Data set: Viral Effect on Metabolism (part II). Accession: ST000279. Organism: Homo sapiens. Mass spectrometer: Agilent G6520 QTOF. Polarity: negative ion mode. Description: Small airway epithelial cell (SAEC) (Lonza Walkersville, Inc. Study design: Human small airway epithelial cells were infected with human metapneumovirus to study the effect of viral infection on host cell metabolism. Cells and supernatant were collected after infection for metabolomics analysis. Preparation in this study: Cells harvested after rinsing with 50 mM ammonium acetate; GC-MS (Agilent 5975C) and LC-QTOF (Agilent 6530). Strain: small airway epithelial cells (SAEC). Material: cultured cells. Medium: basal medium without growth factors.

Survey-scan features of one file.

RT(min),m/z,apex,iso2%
3.48,966.000,7.7e4,-
3.48,805.985,7.6e4,-
3.48,955.972,4.2e4,33
3.48,996.011,3.8e4,-
3.48,1040.038,3.3e4,-
3.48,1176.235,3.0e4,-
3.48,253.217,8.9e3,-
3.48,940.002,8.1e3,-
3.48,882.997,4.9e3,-
3.48,309.279,4.9e3,-
3.51,887.565,1.2e5,-
3.51,209.084,2.4e4,-
3.51,551.199,7.0e3,16
3.51,344.131,4.9e3,-
3.53,885.549,5.8e4,-
3.53,873.577,5.6e3,40
3.53,871.564,3.6e3,-
3.55,249.020,6.3e3,-
3.56,883.532,9.5e3,-
3.56,307.264,4.4e3,-
3.58,134.047,3.2e5,-
3.58,283.264,2.6e5,3
3.60,863.562,5.6e4,12
3.60,859.533,5.3e4,-
3.60,305.248,4.1e3,-
3.61,861.549,1.3e5,-
3.61,857.516,9.7e3,-
3.61,845.552,6.8e3,98
3.61,321.211,4.0e3,-
3.63,328.232,4.0e3,-
3.66,281.248,6.6e4,-
3.66,819.535,4.2e3,-
3.68,835.533,8.4e4,13
3.68,821.548,6.5e3,18
3.70,833.518,8.1e4,-
3.70,831.501,9.7e3,-
3.70,386.272,6.6e3,-
3.70,269.247,5.3e3,-
3.71,130.087,1.8e5,-
3.73,279.232,8.1e3,-
3.73,494.184,4.6e3,-
3.73,166.051,3.9e3,-
3.75,271.228,7.1e3,-
3.75,384.257,4.9e3,-
3.75,793.519,4.0e3,-
3.78,807.501,3.1e4,19
3.78,472.202,2.3e4,-
3.78,248.973,2.1e4,-
3.78,131.090,1.4e4,-
3.78,805.486,1.0e4,-
3.80,255.233,2.5e5,2
3.80,215.033,2.2e4,34
3.80,528.160,4.2e3,-
3.81,310.149,1.4e4,-
3.81,59.014,1.3e4,-
3.81,399.108,9.5e3,-
3.83,367.104,4.5e4,5
3.85,529.157,1.6e4,10
3.85,366.108,1.0e4,-
3.85,700.357,4.6e3,-
3.86,101.024,3.7e3,-
3.88,253.217,2.6e4,-
3.90,358.241,1.7e4,8
3.90,241.217,1.5e4,-
3.90,113.024,9.0e3,-
3.90,297.243,8.0e3,-
3.90,779.470,3.7e3,-
3.91,89.025,1.6e4,-
3.91,161.045,5.8e3,-
3.93,179.056,4.8e4,-
3.93,198.075,8.4e3,-
3.95,296.134,6.6e4,-
3.95,509.287,8.6e3,11
4.00,269.148,5.0e3,-
4.01,227.201,2.7e4,-
4.08,269.215,6.5e3,-
4.08,502.151,4.0e3,-
4.13,256.136,5.3e3,-
4.15,328.143,3.3e4,-
4.16,271.104,1.3e4,-
4.18,213.186,4.2e3,-
4.20,234.042,4.1e3,-
4.21,207.069,6.9e4,-
4.21,299.258,7.3e3,-
4.28,156.064,9.3e3,-
4.28,481.172,6.3e3,-
4.30,496.143,7.1e3,-
4.33,117.075,1.1e5,-
4.33,399.073,4.2e3,-
4.35,199.170,1.0e4,-
4.36,329.145,6.6e3,-
4.38,116.071,1.9e6,-
4.38,597.247,1.0e4,-
4.40,377.085,2.0e5,36
4.40,255.132,3.8e4,-
4.40,336.250,6.9e3,-
4.41,458.187,3.7e5,4
4.43,838.259,4.3e3,-
4.46,480.168,2.8e4,-
4.46,193.054,9.4e3,-
4.48,208.071,9.7e3,-
4.50,822.285,1.4e4,13
4.53,209.069,3.8e3,-
4.56,185.154,3.6e3,-
4.70,404.103,3.4e4,-
4.71,341.109,1.0e6,3
4.71,171.139,1.3e4,-
4.71,253.123,6.2e3,-
4.71,1069.304,5.2e3,-
4.71,1085.278,3.7e3,25
4.73,683.224,3.5e5,8
4.73,721.180,1.3e4,19
4.73,456.171,1.2e4,-
4.75,705.205,5.6e4,10
4.76,401.129,8.6e4,5
4.76,741.182,6.4e3,77
4.76,399.068,4.7e3,-
4.78,423.109,7.8e3,-
4.78,239.077,4.0e3,-
4.86,506.186,8.5e3,-
4.91,157.123,3.7e4,-
4.96,545.197,1.1e4,-
4.96,1151.705,1.0e4,-
4.98,114.056,3.9e4,-
5.00,164.071,4.4e4,2
5.00,138.019,4.4e3,-
5.00,147.045,3.6e3,-
5.03,316.116,3.6e3,-
5.06,129.056,4.1e4,2
5.06,415.153,4.1e3,-
5.08,599.319,8.4e3,10
5.10,148.044,2.1e4,-
5.10,241.039,3.8e3,-
5.11,203.082,1.1e5,-
5.11,225.068,1.0e4,-
5.11,143.107,5.7e3,-
5.16,840.574,9.5e3,-
5.18,204.085,1.5e4,-
5.18,285.100,1.3e4,-
5.18,842.589,9.3e3,-
5.18,597.303,3.8e3,-
5.20,838.558,6.5e3,-
5.23,836.542,4.1e3,-
5.28,812.543,2.5e4,-
5.28,814.557,1.9e4,-
5.33,810.526,1.3e4,-
5.40,788.543,1.0e5,12
5.41,808.510,5.2e3,-
5.43,115.041,6.0e3,-
5.46,786.528,6.5e4,-
5.48,784.511,9.0e3,-
5.58,746.529,3.6e3,-
5.60,782.494,6.0e3,-
5.63,760.512,6.9e4,13
5.68,758.496,2.5e4,-
5.73,248.972,1.6e4,-
5.78,732.481,1.2e4,20
5.90,135.031,9.5e3,-
6.15,242.176,4.6e3,-
6.35,233.045,8.3e3,-
6.40,154.947,5.5e3,-
6.53,503.160,8.2e3,-
6.70,267.074,4.1e3,-
7.16,180.066,1.4e4,-
7.30,249.030,6.5e3,-
7.33,247.047,1.2e4,-
7.41,124.993,3.8e3,-
7.48,118.051,1.2e4,-
7.50,249.036,5.2e3,-
7.51,286.101,4.9e3,-
7.56,343.093,5.5e3,-
7.61,167.043,3.2e4,-
7.61,183.017,8.3e3,-
7.70,335.094,7.8e3,-
7.71,351.070,4.6e3,-
7.76,357.132,1.3e4,-
7.78,109.041,6.9e3,-
7.80,649.215,4.1e3,-
7.81,481.162,1.6e4,-
7.81,497.136,9.0e3,-
7.81,147.066,6.8e3,-
7.83,145.062,7.8e5,-
7.83,313.112,1.1e5,-
7.83,329.086,2.6e4,12
7.88,127.051,7.2e4,-
7.88,146.064,4.7e4,-
7.90,128.037,2.5e4,-
7.90,314.115,1.4e4,-
8.00,387.046,4.0e3,-
8.03,371.071,7.8e3,-
8.33,218.994,4.7e3,-
8.50,227.065,6.0e3,-
8.51,203.020,5.2e4,-
8.51,205.017,1.9e4,-
8.55,429.028,6.5e3,69
8.56,204.023,3.7e3,-
8.56,486.987,3.6e3,-
8.58,488.984,4.2e3,-
8.61,260.978,1.0e4,-
8.61,262.976,7.0e3,-
8.66,376.895,3.7e3,-
8.68,320.934,5.9e3,-
8.70,318.937,5.5e3,-
8.73,436.850,3.6e3,-
8.75,378.892,5.0e3,-
8.78,221.012,5.4e3,-
8.78,263.053,4.3e3,-
8.80,248.043,4.1e3,-
8.86,212.020,1.1e4,-
8.86,155.064,8.1e3,-
8.88,188.045,1.0e4,-
8.91,274.051,4.4e3,-
8.93,261.057,1.0e4,-
8.93,270.797,8.7e3,-
8.93,326.758,4.0e3,-
8.95,187.042,1.4e5,-
8.95,247.040,2.9e4,-
8.95,266.803,8.1e3,-
8.95,150.886,5.4e3,-
8.95,214.023,3.8e3,-
8.96,186.045,3.2e4,-
8.96,249.037,1.2e4,-
8.96,115.021,8.5e3,-
8.98,268.800,1.3e4,-
8.98,92.928,1.1e4,-
8.98,94.925,7.2e3,-
8.98,152.883,5.4e3,-
8.98,288.986,5.2e3,-
8.98,405.069,5.0e3,-
8.98,89.025,4.5e3,-
9.00,270.975,6.5e3,-
9.01,309.081,6.6e3,-
9.03,419.085,6.1e3,-
9.03,202.052,5.3e3,-
9.06,586.838,4.2e3,93
9.08,528.880,7.4e3,67
9.11,141.017,2.7e4,-
9.11,468.924,1.3e4,-
9.11,526.883,4.3e3,-
9.15,470.921,1.7e4,-
9.15,846.920,3.6e3,-
9.18,449.161,1.1e4,-
9.20,982.992,2.1e5,-
9.20,966.997,1.3e5,3
9.20,966.001,7.3e4,-
9.20,805.984,7.1e4,-
9.20,1033.988,6.6e4,-
9.20,955.971,5.8e4,30
9.20,996.011,3.4e4,-
9.20,1176.235,3.0e4,-
9.20,1040.038,2.7e4,-
9.20,120.038,1.3e4,-
9.20,253.216,8.4e3,-
9.20,940.001,7.9e3,-
9.20,1010.026,7.3e3,-
9.20,281.248,6.3e3,-
9.20,241.216,5.3e3,-
9.20,325.183,4.2e3,-
9.20,311.168,4.0e3,-
9.20,337.235,3.9e3,-
9.21,392.159,1.6e4,8
9.21,472.100,4.0e3,-
9.23,154.062,9.3e4,-
9.23,374.989,4.1e3,-
9.25,414.141,7.6e3,14
9.25,193.057,3.7e3,-
9.31,519.157,4.1e3,-
9.33,513.144,5.0e3,-
9.35,259.073,2.0e4,-
9.35,401.095,4.7e3,-
9.36,377.051,5.2e3,-
9.36,1076.293,4.3e3,-
9.38,237.091,2.0e6,5
9.38,475.189,1.2e5,13
9.38,757.251,6.7e4,20
9.38,873.169,1.5e4,-
9.38,1077.289,5.9e3,-
9.38,1193.206,4.7e3,-
9.40,319.093,3.3e4,-
9.40,1017.333,2.7e4,29
9.40,875.166,1.3e4,-
9.40,931.127,8.5e3,-
9.40,995.350,3.9e3,31
9.41,497.171,5.1e5,11
9.41,815.210,3.5e4,-
9.41,1075.291,9.0e3,-
9.41,1133.250,6.6e3,-
9.43,556.131,1.4e4,-
9.45,615.085,2.9e4,-
9.46,817.208,1.8e4,-
9.46,317.031,1.3e4,-
9.46,500.171,1.1e4,-
9.46,131.046,7.3e3,-
9.46,1135.248,6.0e3,-
9.46,1049.042,4.0e3,-
9.48,116.972,5.5e3,-
9.48,874.171,5.0e3,-
9.50,555.129,6.8e4,-
9.50,557.126,2.9e4,12
9.51,790.958,5.0e3,-
9.51,935.122,4.8e3,-
9.53,671.046,1.7e4,-
9.53,319.028,4.9e3,-
9.53,218.103,4.2e3,-
9.53,876.169,4.1e3,-
9.55,673.043,1.9e4,42
9.55,786.963,3.7e3,-
9.56,296.052,3.9e4,-
9.56,732.999,6.0e3,-
9.56,311.024,3.9e3,-
9.58,355.005,3.4e4,-
9.58,933.125,9.5e3,-
9.58,729.004,8.1e3,-
9.58,354.010,5.4e3,-
9.58,877.164,3.9e3,-
9.60,297.046,1.4e5,-
9.60,146.982,6.2e3,-
9.60,349.104,6.0e3,-
9.60,993.081,4.0e3,-
9.63,131.082,4.8e3,-
9.65,353.098,5.5e4,69
9.65,671.215,1.9e4,-
9.65,731.186,1.1e4,-
9.65,240.154,1.1e4,-
9.65,357.095,7.9e3,-
9.65,931.360,7.7e3,-
9.65,616.242,7.1e3,-
9.65,529.014,7.1e3,-
9.65,392.259,6.6e3,-
9.65,261.126,6.4e3,-
9.65,1133.531,5.9e3,-
9.65,989.332,4.5e3,-
9.65,218.160,4.5e3,-
9.65,1193.500,4.1e3,-
9.65,787.162,4.0e3,-
9.65,388.217,4.0e3,-
9.66,237.153,2.1e6,5
9.66,613.242,4.2e4,-
9.66,247.105,1.7e4,40
9.66,94.951,5.6e3,-
9.66,791.156,5.0e3,-
9.66,131.117,4.4e3,-
9.66,1049.303,4.1e3,-
9.68,295.126,4.2e5,37
9.68,128.070,1.6e5,1
9.68,411.071,2.4e4,101
9.68,817.413,1.7e4,-
9.68,449.276,1.1e4,15
9.68,933.357,9.3e3,-
9.68,299.123,7.9e3,-
9.68,733.184,7.1e3,-
9.68,255.299,5.8e3,-
9.68,117.004,5.4e3,-
9.68,527.016,4.2e3,-
9.70,557.267,3.1e4,-
9.70,673.213,2.2e4,40
9.70,471.041,1.8e4,58
9.70,415.066,9.3e3,-
9.70,59.031,6.8e3,-
9.70,411.306,5.3e3,-
9.70,874.391,4.8e3,-
9.70,531.012,4.6e3,-
9.71,207.124,1.4e4,-
9.71,875.385,1.3e4,-
9.71,1018.589,8.6e3,-
9.71,729.188,8.5e3,-
9.71,789.160,6.5e3,-
9.71,1076.560,3.6e3,-
9.76,187.042,1.4e5,2
9.76,555.129,6.5e4,44
9.76,186.045,3.4e4,-
9.76,671.046,1.7e4,-
9.76,115.021,7.6e3,-
9.76,991.083,5.7e3,-
9.78,873.169,1.6e4,88
9.78,146.983,1.5e4,-
9.78,933.125,9.4e3,-
9.78,148.981,5.8e3,-
9.78,411.201,5.4e3,-
9.78,221.011,5.3e3,-
9.78,1193.207,4.8e3,49
9.78,877.165,4.2e3,-
9.78,1191.209,3.6e3,-
9.80,815.210,3.6e4,58
9.80,374.989,4.9e3,-
9.81,317.031,1.4e4,42
9.81,1075.291,1.2e4,64
9.81,201.037,1.0e4,-
9.81,89.024,7.9e3,-
9.81,1133.250,6.9e3,97
9.83,171.027,2.0e4,-
9.83,407.062,7.9e3,42
9.83,377.051,7.1e3,39
9.83,635.070,3.7e3,-
9.86,349.104,4.4e4,9
9.86,371.085,9.6e3,-
9.86,577.111,9.1e3,-
9.86,609.184,8.8e3,15
9.86,431.107,7.7e3,-
9.88,837.192,5.1e3,-
